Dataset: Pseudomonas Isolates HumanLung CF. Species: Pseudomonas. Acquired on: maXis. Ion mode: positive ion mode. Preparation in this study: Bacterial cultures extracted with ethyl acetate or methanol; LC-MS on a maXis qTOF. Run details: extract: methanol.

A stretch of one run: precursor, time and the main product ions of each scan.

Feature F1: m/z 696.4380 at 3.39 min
dominant (50-100%): 313.357. major (20-50%): 296.330 409.161. minor (5-20%): 314.358 410.166.

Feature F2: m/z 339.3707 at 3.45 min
dominant (50-100%): 339.373. major (20-50%): 322.346. minor (5-20%): 323.349. trace (0-5%): 282.148.

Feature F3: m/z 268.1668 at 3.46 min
dominant (50-100%): 268.168. major (20-50%): 210.092 252.267. minor (5-20%): 91.055 109.097 144.047 145.057 147.084 155.147 159.067 169.987 172.079 182.097 183.068 183.102 184.073 196.076 197.077 197.144 198.090 198.952 199.101 211.098 212.103 225.072 237.057 252.094 253.270.

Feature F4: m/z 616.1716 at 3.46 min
dominant (50-100%): 321.286. minor (5-20%): 297.331 314.356 319.269 322.290 557.169 558.165 616.178. trace (0-5%): 313.355.

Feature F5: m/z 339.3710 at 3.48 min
dominant (50-100%): 322.346 339.373. minor (5-20%): 282.145 323.350. trace (0-5%): 293.933 298.147 324.355 337.099.

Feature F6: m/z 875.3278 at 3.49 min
dominant (50-100%): 616.175 617.179. major (20-50%): 618.176. minor (5-20%): 112.959 167.004 175.043 289.772 313.198 321.293 324.148 366.984 381.401 394.956 446.959 547.885 557.167 614.179 617.278 659.930 663.994 710.939 787.123 875.333. trace (0-5%): 321.099 417.812 439.933 615.178 618.430.

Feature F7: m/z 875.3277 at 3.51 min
dominant (50-100%): 616.177. major (20-50%): 617.180. minor (5-20%): 217.073 249.042 301.206 302.969 313.057 319.142 339.393 357.205 361.190 380.147 388.051 412.938 414.010 454.207 507.319 524.054 553.137 554.331 555.184 557.794 614.459 618.187 623.870 657.193 748.261 764.029.

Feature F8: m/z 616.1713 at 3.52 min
dominant (50-100%): 321.288 616.174. major (20-50%): 557.162. minor (5-20%): 94.002 204.924 230.897 233.106 243.127 296.320 304.127 313.355 314.362 317.218 321.335 322.286 323.965 327.985 338.127 420.122 444.762 483.075 498.150 512.112 556.192 558.164 559.154 598.535 614.180.

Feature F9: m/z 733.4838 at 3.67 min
dominant (50-100%): 409.174. major (20-50%): 347.302 410.182. minor (5-20%): 228.079 231.030 275.940 334.769 347.772 348.306 349.315 375.220 387.279 390.921 409.266 411.173 411.217 414.942 463.275 537.060 709.311 733.486. trace (0-5%): 276.036 309.294 407.473 431.266 465.440 477.933 482.170.

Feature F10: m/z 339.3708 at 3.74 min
dominant (50-100%): 337.235 339.373. major (20-50%): 322.347. minor (5-20%): 323.349.

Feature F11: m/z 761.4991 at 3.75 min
dominant (50-100%): 437.192. major (20-50%): 438.199. minor (5-20%): 162.887 227.760 243.049 270.785 320.657 347.297 438.040 440.214 467.834 480.686 494.180 512.837 556.117 594.738 615.001 668.241 677.977 729.043.

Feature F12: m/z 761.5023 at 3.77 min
dominant (50-100%): 437.193. major (20-50%): 438.199. minor (5-20%): 439.198.

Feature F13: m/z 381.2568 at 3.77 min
dominant (50-100%): 381.259. minor (5-20%): 171.063 226.905 343.028. trace (0-5%): 135.074 174.084 232.068 254.932 261.103 265.005 290.786 302.851 315.010.

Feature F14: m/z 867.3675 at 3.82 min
dominant (50-100%): 453.168. major (20-50%): 454.170. minor (5-20%): 311.260 455.166.

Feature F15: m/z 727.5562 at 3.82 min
dominant (50-100%): 313.356. major (20-50%): 296.331 297.336 314.359. minor (5-20%): 242.290 316.317 437.187. trace (0-5%): 118.875 178.839 229.798 313.207 315.367 339.877 393.099 439.194 588.128 604.820.

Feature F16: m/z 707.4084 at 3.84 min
dominant (50-100%): 437.191. major (20-50%): 438.191. minor (5-20%): 73.060 192.937 240.096 242.008 260.155 288.190 289.197 290.199 293.206 296.147 372.128 383.279 385.038 436.135 439.192 506.324 602.034 625.984 705.389. trace (0-5%): 213.967 267.885 313.338 376.177 452.931 529.616 633.994.

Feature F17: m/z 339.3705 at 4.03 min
dominant (50-100%): 322.345 339.371. major (20-50%): 323.349. minor (5-20%): 69.878 109.120 119.090 133.065 143.103 161.132 191.037 191.791 195.068 207.174 210.972 229.038 238.747 240.744 249.855 252.792 279.198 281.133 282.085 293.132 320.290 325.815 333.946 337.106 337.239.

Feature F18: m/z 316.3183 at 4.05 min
dominant (50-100%): 316.320. major (20-50%): 314.360. minor (5-20%): 297.333 313.357. trace (0-5%): 72.079 100.071 106.089 145.004 166.944 171.073 176.061 179.899 201.133 216.013 231.078 236.961 240.176 249.786 257.917 268.765 274.936 275.332 278.719 278.876 283.885 295.107 296.329 314.218.

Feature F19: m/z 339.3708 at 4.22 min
dominant (50-100%): 322.347 339.371. major (20-50%): 322.305. minor (5-20%): 92.006 109.112 121.100 131.840 144.978 159.105 189.084 189.199 219.979 243.015 245.927 266.760 267.908 274.168 280.893 282.143 307.083 323.236 323.346 326.196 334.314 337.106 337.194 337.232 337.273.

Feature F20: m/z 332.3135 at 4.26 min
dominant (50-100%): 332.314. minor (5-20%): 118.085 284.293 285.293. trace (0-5%): 101.095 102.100 110.974 119.005 138.027 150.062 153.004 161.132 185.116 241.900 244.232 252.264 284.889 285.258 287.160 301.095 301.896 310.054 317.884 329.355 330.147 330.209 330.295.

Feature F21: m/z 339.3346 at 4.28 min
dominant (50-100%): 339.335. major (20-50%): 322.309. minor (5-20%): 322.345 323.311 337.107. trace (0-5%): 85.890 111.078 121.105 128.989 221.753 235.103 237.774 239.237 243.776 254.903 256.102 264.018 268.298 280.225 285.231 290.908 301.140 301.852 312.367 320.290 323.345 337.198 337.233.

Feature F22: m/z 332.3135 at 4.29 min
dominant (50-100%): 332.316. minor (5-20%): 115.154 149.055 191.153 235.042 250.069 284.295 298.119 314.308. trace (0-5%): 106.039 118.085 235.888 255.924 267.221 273.885 283.916 285.295 307.806 315.876 329.858 330.165.

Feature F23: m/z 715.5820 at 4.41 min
dominant (50-100%): 389.257. major (20-50%): 390.264 391.257. minor (5-20%): 310.114 343.130 356.870 392.261 393.266 407.747. trace (0-5%): 219.074 247.778 295.049 299.165 329.338 364.359 391.333 414.107 449.846 481.201 560.763 643.443 690.164.

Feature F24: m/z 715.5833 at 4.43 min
dominant (50-100%): 389.257 391.255. major (20-50%): 390.259. minor (5-20%): 327.339 392.258. trace (0-5%): 196.982 248.163 349.318 354.023.

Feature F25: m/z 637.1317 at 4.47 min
dominant (50-100%): 637.136. major (20-50%): 260.164 276.930 536.084. minor (5-20%): 175.064 189.082 277.938 289.007 294.944 313.355 320.999 492.118 537.092 635.139. trace (0-5%): 167.186 230.994 258.966 265.825 275.925 279.991 287.103 295.945 304.006 306.223 342.951 377.981 403.299 591.855.

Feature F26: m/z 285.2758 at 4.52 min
dominant (50-100%): 175.063. minor (5-20%): 57.016 77.057 145.012 146.055 147.066 158.062 166.018 171.013 171.172 174.050 174.071 175.107 176.065 185.973 186.057 187.055 188.068 191.175 192.040 200.063 203.153 213.189 226.079 265.990 267.290 281.317 285.280.

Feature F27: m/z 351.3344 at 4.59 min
dominant (50-100%): 351.336. minor (5-20%): 334.308 335.319 349.318. trace (0-5%): 134.109 140.113 151.095 161.135 171.907 174.026 210.178 245.971 249.890 259.860 285.985 289.948 292.206 293.173 293.203 308.308 309.043 331.200 333.983 336.318 349.086 349.186.

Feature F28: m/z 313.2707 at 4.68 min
dominant (50-100%): 296.333 297.340. major (20-50%): 106.093 125.992 140.915 156.086 161.099 163.859 174.051 175.971 203.071 205.086 221.170 227.035 236.937 252.985 256.077 258.864 270.059 270.962 271.126 273.029 273.888 275.214 296.905 307.984 311.152 311.212.

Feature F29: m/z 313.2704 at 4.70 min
dominant (50-100%): 296.328. major (20-50%): 81.105 98.968 156.081 159.065 159.892 171.075 198.095 200.933 215.087 220.968 241.013 253.178 265.977 278.886 280.760 294.313 294.913 297.333 311.162 311.219 313.275.

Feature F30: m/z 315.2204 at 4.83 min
dominant (50-100%): 315.222. major (20-50%): 184.075 185.083 198.091. minor (5-20%): 113.993 144.083 147.062 156.076 158.058 159.063 160.078 172.076 174.893 175.041 201.131 212.144 213.901 240.140 241.127 245.060 258.198 282.185 296.329 297.338 313.131 313.203 313.229 313.356.

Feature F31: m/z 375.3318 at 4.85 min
dominant (50-100%): 375.332. minor (5-20%): 173.995 198.955 225.114 255.231 265.919 275.857 287.147 290.010 291.747 304.957 336.902 368.094 373.327.

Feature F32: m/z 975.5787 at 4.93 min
dominant (50-100%): 499.286. major (20-50%): 500.289. minor (5-20%): 211.131 329.160 353.229 501.294. trace (0-5%): 494.335.

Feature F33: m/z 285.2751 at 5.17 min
dominant (50-100%): 175.063 186.055. major (20-50%): 146.061 147.066 162.057 165.161 174.058 188.071 285.275. minor (5-20%): 67.926 84.899 104.051 130.064 149.043 157.976 160.958 163.096 175.841 176.101 183.172 186.103 189.074 223.139 224.061 237.974 243.754 278.890 283.196.

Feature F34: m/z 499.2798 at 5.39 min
dominant (50-100%): 339.284 459.246. major (20-50%): 194.998 298.949 441.232 459.349 475.218. minor (5-20%): 180.038 210.972 239.105 265.250 291.221 298.137 306.182 340.287 361.277 379.289 411.125 414.258 431.780 436.847 459.443 460.227 477.186 477.929.

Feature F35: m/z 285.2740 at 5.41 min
dominant (50-100%): 175.061 186.055. major (20-50%): 146.061 184.071 187.055 188.068 285.277. minor (5-20%): 63.080 121.142 127.127 130.062 131.072 140.951 141.961 147.070 158.061 174.054 185.867 186.921 189.078 190.936 200.067 214.093 244.180 256.855 259.970 266.253 268.163.

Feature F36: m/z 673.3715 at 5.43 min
dominant (50-100%): 673.376. major (20-50%): 315.105 381.259. minor (5-20%): 382.264 527.314. trace (0-5%): 183.065 191.029 200.026 211.130 237.857 253.065 300.823 316.109 333.117 357.184 360.289 361.284 383.269 407.912 431.267 472.386 479.283 503.241 504.250 516.128 528.327 536.895 670.420.

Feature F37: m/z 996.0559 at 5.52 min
dominant (50-100%): 670.876 689.342 690.340. major (20-50%): 359.281 691.342 996.065. minor (5-20%): 60.906 109.025 129.057 147.064 153.057 189.144 201.072 263.052 293.125 294.134 403.156 469.315 491.235 531.945 562.300 659.644 670.360 673.378 693.362 743.919 818.939 901.562.

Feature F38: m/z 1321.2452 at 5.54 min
dominant (50-100%): 673.374. major (20-50%): 674.380. minor (5-20%): 359.282 668.416 675.375. trace (0-5%): 293.131.

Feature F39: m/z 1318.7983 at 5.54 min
dominant (50-100%): 673.375. major (20-50%): 674.380. minor (5-20%): 553.114 651.381 668.412 675.370 1203.215. trace (0-5%): 147.067 153.124 189.142 256.252 293.135 315.107 357.201 359.274 652.418 674.516 689.331 959.646.

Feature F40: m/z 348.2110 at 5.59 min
dominant (50-100%): 348.214. minor (5-20%): 130.887 160.134 185.011 203.187 221.937 235.998 237.888 240.939 263.091 289.177 302.218 328.140 336.157 344.046 346.213 346.342.

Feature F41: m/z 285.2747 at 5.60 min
dominant (50-100%): 175.062. major (20-50%): 146.057 186.055 187.056 188.070 285.277. minor (5-20%): 66.032 105.040 110.865 119.071 132.076 132.103 147.067 150.135 163.106 164.813 174.055 176.067 198.090 202.084 207.186 208.170 226.852 228.127 235.167 244.924 247.230 267.303.

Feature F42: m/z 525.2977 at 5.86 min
dominant (50-100%): 525.303. minor (5-20%): 114.034 119.047 121.065 169.047 183.101 184.074 210.158 220.100 238.137 242.991 249.824 255.117 258.036 291.873 342.259 373.858 384.906 385.664 397.309 400.806 426.023 454.517 480.944 484.861 499.489 501.867 506.240.

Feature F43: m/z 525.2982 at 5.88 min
dominant (50-100%): 525.303. minor (5-20%): 161.117 169.048 183.100 184.114 219.133 226.948 241.910 244.902 247.994 261.123 281.174 296.799 299.069 304.169 313.991 329.161 377.220 379.241 391.953 393.854 400.038 400.400 419.939 431.995 457.483 480.975 523.272.

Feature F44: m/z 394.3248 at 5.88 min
dominant (50-100%): 394.323. minor (5-20%): 146.109 195.185 228.987 250.174 278.920 281.174 295.187 300.099 302.890 317.016 317.225 325.385 327.154 337.206 347.959 355.221 355.969 364.260 379.310 390.175 392.306 392.351.

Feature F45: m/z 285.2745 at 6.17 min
dominant (50-100%): 175.061. major (20-50%): 146.063 186.057 188.072. minor (5-20%): 115.077 124.969 134.885 135.116 148.087 149.123 151.898 174.051 176.077 184.878 187.144 190.993 195.811 199.124 202.085 211.097 214.096 216.101 226.848 228.082 234.228 249.887 268.289 269.203.

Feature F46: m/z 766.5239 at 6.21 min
dominant (50-100%): 766.525. major (20-50%): 291.228 292.233 493.256 505.013 580.947 664.297 749.514 750.499. minor (5-20%): 197.974 229.189 289.241 299.120 309.193 316.988 339.305 425.998 510.272 516.272 549.787 620.114 635.323 637.612 646.035 649.012 663.005 724.355 740.509.

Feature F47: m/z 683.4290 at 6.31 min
dominant (50-100%): 683.434. trace (0-5%): 111.045 133.084 147.062 202.080 215.093 238.182 243.127 247.218 248.211 270.792 306.822 316.750 343.327 347.168 377.440 401.826 571.876 598.340 600.468 608.589 640.862 647.315 658.648 663.328 679.480 680.472 681.496.

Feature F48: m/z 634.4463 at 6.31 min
dominant (50-100%): 634.453. major (20-50%): 617.426 618.433. minor (5-20%): 109.106 121.061 121.103 132.087 132.969 147.081 165.086 168.959 190.963 209.117 237.225 242.916 247.203 287.154 291.231 292.224 309.183 348.853 353.207 384.962 385.222 485.957 555.372 562.107 619.431.

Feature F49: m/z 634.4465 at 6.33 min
dominant (50-100%): 634.453. major (20-50%): 291.230 617.426 618.433. minor (5-20%): 105.083 135.080 143.837 145.967 146.104 149.095 163.113 177.109 186.090 192.895 221.146 247.201 273.221 282.908 290.722 292.158 299.113 311.113 458.283 479.295 590.525 602.376 618.267 619.429.

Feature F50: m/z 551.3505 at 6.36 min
dominant (50-100%): 551.355. major (20-50%): 379.169 549.300. minor (5-20%): 233.113 465.259. trace (0-5%): 103.968 110.999 141.054 170.090 173.035 184.108 215.096 234.110 244.127 245.113 248.103 251.134 271.158 287.150 298.113 343.159 346.205 360.166 380.170 505.841 513.256 514.261 549.236.

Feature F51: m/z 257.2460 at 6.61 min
dominant (50-100%): 175.062. major (20-50%): 146.058 186.054. minor (5-20%): 130.062 131.003 131.054 139.960 147.068 171.115 176.965 188.066 189.074 193.161 195.202 195.907 199.096 200.198 208.885 212.826 215.081 232.973 237.026 240.266 241.146 243.099 248.747 255.153 257.247.
